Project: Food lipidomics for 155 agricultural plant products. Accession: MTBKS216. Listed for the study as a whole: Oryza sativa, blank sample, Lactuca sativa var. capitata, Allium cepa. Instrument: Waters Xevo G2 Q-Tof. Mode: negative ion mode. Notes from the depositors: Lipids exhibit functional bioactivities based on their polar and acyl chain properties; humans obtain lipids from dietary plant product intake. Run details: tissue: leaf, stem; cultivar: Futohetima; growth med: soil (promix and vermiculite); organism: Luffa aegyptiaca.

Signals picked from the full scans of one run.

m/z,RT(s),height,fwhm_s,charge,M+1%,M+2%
199.807,478,3.6e2,3,-,-,-
121.040,478,2.0e2,4,-,-,-
159.978,478,4.3e2,2,-,-,-
692.443,478,2.4e2,5,-,-,-
672.468,478,4.0e2,2,-,-,-
221.846,478,3.3e2,2,-,-,-
697.488,479,3.3e2,3,-,-,-
187.946,479,3.0e2,3,-,-,-
756.456,479,2.4e2,4,-,-,-
145.052,479,2.0e2,2,-,-,-
127.048,479,2.3e2,2,-,-,-
733.448,479,2.1e2,2,-,-,-
146.968,479,2.2e2,3,-,-,-
939.536,480,3.6e2,1,-,-,-
320.713,480,2.1e2,3,-,-,-
695.462,480,7.0e2,1,-,-,-
834.575,481,3.2e2,2,-,-,-
732.430,481,2.2e2,2,-,-,-
938.541,481,3.8e2,3,-,-,-
255.820,481,2.7e2,7,-,-,-
691.438,481,4.8e2,3,-,-,-
485.286,481,2.1e2,2,-,-,-
695.471,482,5.1e2,2,1,43,-
257.817,482,2.8e2,4,-,-,-
299.198,483,5.0e2,4,-,-,-
693.446,483,7.6e2,1,1,53,-
243.901,483,2.4e2,1,-,-,-
257.825,483,3.0e2,2,-,-,-
134.036,483,2.5e2,6,-,-,-
299.203,484,5.5e2,3,-,-,-
120.059,484,2.6e2,2,-,-,-
937.528,484,5.0e2,5,-,-,-
134.895,484,2.1e2,2,-,-,-
219.848,484,3.7e2,3,-,-,-
138.021,484,2.0e2,1,-,-,-
671.469,485,6.4e2,1,-,-,-
670.462,485,5.0e2,3,-,-,-
137.034,485,2.3e2,1,-,-,-
693.458,485,5.0e2,2,-,-,-
139.008,485,2.4e2,2,-,-,-
124.051,485,3.2e2,4,-,-,-
951.507,485,2.5e2,1,-,-,-
102.934,485,2.2e2,4,-,-,-
691.437,486,4.6e2,4,-,-,-
756.444,486,2.5e2,3,-,-,-
671.461,486,7.5e2,6,-,-,-
121.043,486,2.5e2,2,-,-,-
101.934,487,4.4e2,1,-,-,-
243.901,487,2.5e2,2,-,-,-
938.528,487,2.2e2,1,-,-,-
754.432,487,2.8e2,3,-,-,-
734.446,487,2.1e2,1,-,-,-
951.506,487,3.7e2,2,-,-,-
694.443,487,2.0e2,2,-,-,-
322.715,487,3.0e2,6,-,-,-
693.450,488,5.2e2,4,-,-,-
939.533,488,2.2e2,2,-,-,-
125.036,488,2.0e2,4,-,-,-
697.478,489,4.1e2,5,-,-,-
159.976,489,3.4e2,3,-,-,-
732.450,489,2.7e2,2,-,-,-
937.526,489,5.1e2,3,-,-,-
121.040,489,2.6e2,3,-,-,-
299.201,490,6.0e2,4,-,-,-
136.052,490,2.8e2,4,-,-,-
693.456,490,5.4e2,1,-,-,-
695.469,490,5.4e2,6,-,-,-
243.896,490,2.1e2,4,-,-,-
322.720,491,2.9e2,2,-,-,-
199.805,491,5.9e2,6,-,-,-
692.441,491,2.5e2,2,-,-,-
146.963,491,3.7e2,2,-,-,-
221.845,491,3.2e2,3,-,-,-
939.521,491,2.7e2,2,-,-,-
107.021,492,3.4e2,2,-,-,-
127.052,492,2.0e2,4,-,-,-
698.483,492,2.2e2,2,-,-,-
257.824,492,2.2e2,3,-,-,-
180.838,492,6.2e2,3,-,-,-
672.475,493,2.3e2,2,-,-,-
691.435,493,5.7e2,4,-,-,-
692.454,493,3.8e2,2,-,-,-
139.008,493,2.2e2,2,-,-,-
243.900,493,2.1e2,2,-,-,-
255.826,493,2.1e2,3,-,-,-
693.450,493,6.9e2,4,-,-,-
697.482,493,2.4e2,1,-,-,-
106.039,493,2.0e2,2,-,-,-
144.878,494,3.2e2,2,-,-,-
124.050,494,2.0e2,2,-,-,-
187.943,494,2.0e2,4,-,-,-
159.978,494,2.9e2,1,-,-,-
937.533,494,7.3e2,2,-,-,-
951.522,494,3.4e2,2,-,-,-
589.595,494,3.3e2,3,-,-,-
589.604,495,4.2e2,2,-,-,-
692.439,495,3.4e2,4,-,-,-
670.453,495,6.5e2,2,-,-,-
938.538,495,6.0e2,8,-,-,-
221.840,495,4.2e2,4,-,-,-
672.481,496,2.8e2,1,-,-,-
820.531,496,3.0e2,3,-,-,-
160.839,496,2.4e2,2,-,-,-
197.811,496,7.3e2,1,-,-,-
754.439,496,4.5e2,3,-,-,-
693.451,496,7.7e2,2,-,-,-
695.461,496,4.8e2,3,-,-,-
672.470,497,3.8e2,2,-,-,-
101.933,497,3.1e2,2,-,-,-
257.821,497,3.0e2,2,-,-,-
255.824,497,2.7e2,5,-,-,-
563.583,497,3.1e2,3,-,-,-
135.049,497,2.9e2,1,-,-,-
732.448,497,2.8e2,4,-,-,-
199.803,497,5.6e2,4,-,-,-
299.205,497,4.7e2,5,-,-,-
727.403,497,2.7e2,3,-,-,-
589.597,498,5.3e2,5,-,-,-
221.845,498,4.5e2,1,-,-,-
109.043,498,6.3e2,2,-,-,-
187.944,498,4.1e2,2,-,-,-
694.448,498,3.2e2,4,-,-,-
137.035,498,3.0e2,2,-,-,-
819.520,498,2.2e2,3,-,-,-
734.462,499,2.4e2,1,1,39,-
691.426,499,4.0e2,2,-,-,-
136.051,499,2.0e2,3,-,-,-
697.483,499,3.0e2,4,-,-,-
767.415,499,2.1e2,2,-,-,-
696.470,500,2.5e2,4,-,-,-
127.050,500,2.4e2,2,-,-,-
127.052,500,2.7e2,3,-,-,-
952.521,500,2.0e2,4,-,-,-
150.066,500,2.0e2,2,-,-,-
691.436,501,5.1e2,6,-,-,-
144.882,501,4.1e2,9,-,-,-
123.058,501,2.2e2,2,-,-,-
563.575,501,3.9e2,4,-,-,-
322.709,501,2.6e2,3,-,-,-
123.054,501,2.1e2,4,-,-,-
106.044,502,2.9e2,2,-,-,-
101.933,502,3.9e2,2,-,-,-
144.882,503,4.6e2,3,-,-,-
756.443,503,4.0e2,3,-,-,-
138.023,503,2.1e2,3,-,-,-
137.010,503,4.1e2,3,-,-,-
299.203,504,6.5e2,6,-,-,-
187.941,504,3.3e2,2,-,-,-
221.842,504,2.9e2,4,-,-,-
693.457,504,5.6e2,3,-,-,-
219.846,505,4.5e2,4,-,-,-
734.458,505,3.0e2,1,-,-,-
257.821,505,2.5e2,1,-,-,-
755.438,505,3.0e2,1,-,-,-
119.945,505,2.2e2,1,-,-,-
182.837,506,4.1e2,2,-,-,-
485.287,506,2.0e2,2,-,-,-
670.461,506,5.6e2,5,-,-,-
300.201,506,3.7e2,1,-,-,-
672.470,506,2.6e2,6,-,-,-
733.457,506,2.0e2,3,-,-,-
156.976,506,3.7e2,2,-,-,-
146.967,506,3.6e2,2,-,-,-
756.439,506,3.0e2,2,-,-,-
221.847,506,2.2e2,2,-,-,-
219.844,507,4.0e2,6,-,-,-
134.036,508,2.1e2,6,-,-,-
124.051,508,2.9e2,1,-,-,-
937.528,508,5.7e2,2,-,-,-
693.451,508,5.4e2,10,1,72,-
255.822,508,3.5e2,2,-,-,-
142.884,508,3.5e2,4,-,-,-
952.506,508,3.2e2,3,-,-,-
106.042,508,2.6e2,2,-,-,-
696.474,509,3.3e2,2,-,-,-
695.465,509,4.5e2,4,-,-,-
221.843,509,3.9e2,4,-,-,-
732.447,509,3.1e2,5,-,-,-
187.942,509,2.7e2,2,-,-,-
201.956,509,2.5e2,3,-,-,-
146.963,509,2.4e2,2,-,-,-
938.532,509,3.1e2,2,-,-,-
937.518,509,3.0e2,2,-,-,-
204.933,510,3.7e2,3,-,-,-
121.040,510,2.2e2,2,-,-,-
199.811,510,3.4e2,3,-,-,-
144.883,510,4.4e2,4,-,-,-
938.543,511,5.1e2,1,-,-,-
159.977,511,2.3e2,6,-,-,-
162.894,511,2.5e2,4,-,-,-
320.716,511,4.6e2,7,-,-,-
670.448,511,5.5e2,3,-,-,-
148.051,511,3.3e2,3,-,-,-
672.480,511,2.7e2,2,-,-,-
146.967,512,4.5e2,2,-,-,-
692.439,512,2.7e2,2,-,-,-
130.040,512,2.6e2,2,-,-,-
672.469,512,3.4e2,3,-,-,-
101.936,512,3.1e2,2,-,-,-
127.049,512,2.4e2,3,-,-,-
695.467,513,5.9e2,3,-,-,-
120.054,513,2.6e2,2,-,-,-
113.002,513,2.4e2,2,-,-,-
195.812,513,7.9e2,7,-,-,-
691.442,513,6.5e2,1,-,-,-
199.805,514,7.0e2,2,-,-,-
937.552,514,3.4e2,3,-,-,-
939.548,514,2.5e2,2,-,-,-
732.457,514,5.9e2,1,1,14,-
299.204,514,4.3e2,2,-,-,-
693.448,514,6.9e2,6,-,-,-
255.824,514,2.1e2,2,-,-,-
691.430,515,7.1e2,5,-,-,-
952.521,515,2.3e2,4,-,-,-
734.453,515,2.1e2,4,-,-,-
696.469,516,2.7e2,1,-,-,-
670.452,516,5.3e2,6,-,-,-
756.456,516,2.0e2,3,-,-,-
324.715,517,2.8e2,4,-,-,-
199.810,517,4.6e2,1,-,-,-
159.979,517,3.0e2,4,-,-,-
817.686,517,4.7e2,3,-,-,-
732.445,517,3.8e2,2,-,-,-
219.851,517,3.0e2,2,-,-,-
107.026,517,2.3e2,4,-,-,-
219.844,518,4.5e2,3,-,-,-
224.900,518,2.2e2,2,-,-,-
286.758,518,3.0e2,3,-,-,-
124.052,518,2.2e2,4,-,-,-
694.452,518,3.3e2,2,-,-,-
123.056,518,3.1e2,2,-,-,-
137.010,518,2.1e2,4,-,-,-
199.801,519,5.8e2,3,-,-,-
299.203,519,5.6e2,3,-,-,-
695.466,519,5.3e2,2,-,-,-
816.682,519,5.3e2,4,-,-,-
672.473,519,3.4e2,3,-,-,-
322.712,519,2.9e2,3,-,-,-
106.041,519,2.2e2,5,-,-,-
121.037,519,2.0e2,3,-,-,-
136.050,519,2.2e2,4,-,-,-
144.881,519,4.0e2,6,-,-,-
148.054,519,2.3e2,2,-,-,-
696.464,519,2.0e2,4,-,-,-
320.717,520,3.9e2,3,-,-,-
755.426,520,2.8e2,1,-,-,-
101.934,520,2.6e2,1,-,-,-
776.414,520,2.9e2,2,-,-,-
937.537,520,4.6e2,4,-,-,-
754.429,520,3.7e2,2,-,-,-
670.460,521,7.9e2,1,-,-,-
195.813,521,6.1e2,3,-,-,-
672.458,521,2.7e2,5,-,-,-
299.199,521,4.8e2,2,-,-,-
670.451,521,5.2e2,7,-,-,-
733.453,521,2.4e2,2,-,-,-
219.847,522,5.2e2,1,-,-,-
144.882,522,4.4e2,2,-,-,-
952.515,522,3.1e2,2,-,-,-
732.451,522,2.9e2,2,-,-,-
692.439,522,2.9e2,3,-,-,-
146.964,523,3.1e2,6,-,-,-
937.523,523,4.4e2,4,-,-,-
134.035,523,2.4e2,4,-,-,-
124.047,524,2.6e2,4,-,-,-
939.520,524,2.0e2,3,-,-,-
134.039,524,2.3e2,2,-,-,-
199.806,524,3.8e2,3,-,-,-
255.821,524,2.1e2,4,-,-,-
133.041,525,2.4e2,2,-,-,-
243.898,525,2.4e2,5,-,-,-
299.208,525,5.5e2,2,-,-,-
123.051,525,3.6e2,1,-,-,-
699.500,525,3.2e2,3,-,-,-
187.940,525,2.2e2,2,-,-,-
696.468,525,3.0e2,2,-,-,-
754.418,525,2.5e2,4,-,-,-
732.438,525,2.4e2,3,-,-,-
618.637,526,3.1e2,2,-,-,-
319.227,526,2.1e2,2,-,-,-
219.846,526,2.9e2,1,-,-,-
106.040,526,2.0e2,3,-,-,-
120.056,526,3.2e2,2,-,-,-
672.478,526,2.8e2,2,-,-,-
136.051,526,2.3e2,2,-,-,-
299.203,527,5.4e2,4,-,-,-
691.439,527,5.3e2,7,-,-,-
938.524,527,2.5e2,2,-,-,-
187.945,527,2.4e2,1,-,-,-
697.491,527,2.1e2,2,-,-,-
695.457,527,4.2e2,8,-,-,-
142.884,527,4.2e2,6,-,-,-
756.444,527,2.3e2,2,-,-,-
694.455,528,5.3e2,5,-,-,-
320.717,528,3.3e2,3,-,-,-
947.781,528,2.3e2,2,-,-,-
1585.162,528,2.4e2,3,-,-,-
101.934,528,2.3e2,2,-,-,-
767.412,528,3.4e2,2,-,-,-
221.848,528,2.4e2,3,-,-,-
618.616,528,2.4e2,2,-,-,-
136.053,529,2.1e2,1,-,-,-
938.542,529,3.1e2,2,1,78,-
318.723,529,2.3e2,2,-,-,-
672.472,529,2.3e2,1,-,-,-
697.484,529,2.5e2,3,-,-,-
951.505,529,2.5e2,2,-,-,-
937.537,530,6.8e2,2,-,-,-
219.848,530,4.4e2,3,-,-,-
255.824,530,2.4e2,3,-,-,-
691.431,530,4.5e2,3,-,-,-
199.807,530,4.3e2,3,-,-,-
157.929,530,2.4e2,2,-,-,-
299.199,531,6.9e2,3,-,-,-
754.422,531,3.9e2,3,-,-,-
159.977,531,2.8e2,4,-,-,-
146.967,531,3.8e2,2,-,-,-
693.437,531,5.6e2,3,-,-,-
692.435,531,2.4e2,2,-,-,-
148.054,531,2.2e2,2,-,-,-
756.430,531,2.1e2,2,-,-,-
591.605,532,3.3e2,3,-,-,-
946.768,532,3.2e2,2,-,-,-
123.055,533,2.7e2,4,-,-,-
693.452,533,5.4e2,3,-,-,-
286.755,533,3.8e2,3,-,-,-
300.200,533,2.3e2,2,-,-,-
938.528,534,3.7e2,2,-,-,-
322.715,534,2.7e2,3,-,-,-
106.043,534,2.2e2,2,-,-,-
134.038,534,2.4e2,5,-,-,-
195.811,534,6.4e2,4,-,-,-
732.444,534,2.4e2,5,-,-,-
142.886,535,3.2e2,3,-,-,-
947.783,535,3.1e2,2,-,-,-
146.968,535,5.5e2,2,-,-,-
670.456,535,5.4e2,6,-,-,-
694.449,535,4.2e2,4,-,-,-
136.052,535,3.2e2,2,-,-,-
951.532,535,2.1e2,2,-,-,-
693.459,535,6.3e2,3,-,-,-
695.468,535,5.7e2,2,-,-,-
257.822,536,2.8e2,1,-,-,-
146.879,536,2.1e2,2,-,-,-
952.505,536,3.8e2,2,-,-,-
299.201,536,6.3e2,4,-,-,-
673.490,536,2.8e2,3,-,-,-
696.471,537,3.1e2,1,-,-,-
144.884,537,2.8e2,2,-,-,-
952.521,537,2.6e2,2,-,-,-
243.896,537,2.6e2,1,-,-,-
137.033,537,2.5e2,2,-,-,-
101.934,537,2.4e2,2,-,-,-
937.533,538,4.4e2,8,-,-,-
136.050,538,2.5e2,1,-,-,-
692.443,538,3.1e2,2,-,-,-
151.054,538,2.4e2,2,-,-,-
670.464,538,4.7e2,3,-,-,-
187.941,538,2.1e2,1,-,-,-
221.843,538,3.7e2,1,-,-,-
939.545,538,2.7e2,1,-,-,-
322.716,538,2.5e2,3,-,-,-
142.882,539,3.2e2,3,-,-,-
631.646,539,2.6e2,2,-,-,-
693.449,539,7.0e2,9,-,-,-
123.058,539,2.4e2,3,-,-,-
195.811,539,5.2e2,2,-,-,-
110.042,539,2.1e2,3,-,-,-
754.440,540,4.2e2,3,-,-,-
146.970,540,2.1e2,1,-,-,-
672.474,541,5.0e2,3,-,-,-
134.036,541,3.1e2,2,-,-,-
691.433,541,4.3e2,7,-,-,-
695.475,542,4.7e2,2,-,-,-
124.051,542,3.5e2,4,-,-,-
144.881,542,4.2e2,3,-,-,-
123.056,542,2.1e2,4,-,-,-
101.937,542,2.1e2,2,-,-,-
697.476,543,2.8e2,4,-,-,-
121.041,543,2.0e2,2,-,-,-
691.447,543,4.4e2,3,1,46,-
146.964,543,2.1e2,2,-,-,-
255.820,543,3.0e2,5,-,-,-
299.202,544,7.9e2,2,-,-,-
937.527,544,5.4e2,4,-,-,-
221.843,544,3.5e2,2,-,-,-
159.976,544,2.0e2,2,-,-,-
951.521,544,4.0e2,2,-,-,-
255.825,544,3.0e2,2,-,-,-
142.884,544,3.9e2,3,-,-,-
106.041,545,2.2e2,6,-,-,-
219.848,545,6.6e2,3,-,-,-
146.968,545,2.3e2,4,-,-,-
187.940,545,3.1e2,5,-,-,-
125.032,545,2.2e2,1,-,-,-
696.474,545,2.0e2,4,-,-,-
939.538,546,2.8e2,3,-,-,-
123.054,546,2.7e2,3,-,-,-
137.035,546,2.2e2,3,-,-,-
697.487,547,2.7e2,3,-,-,-
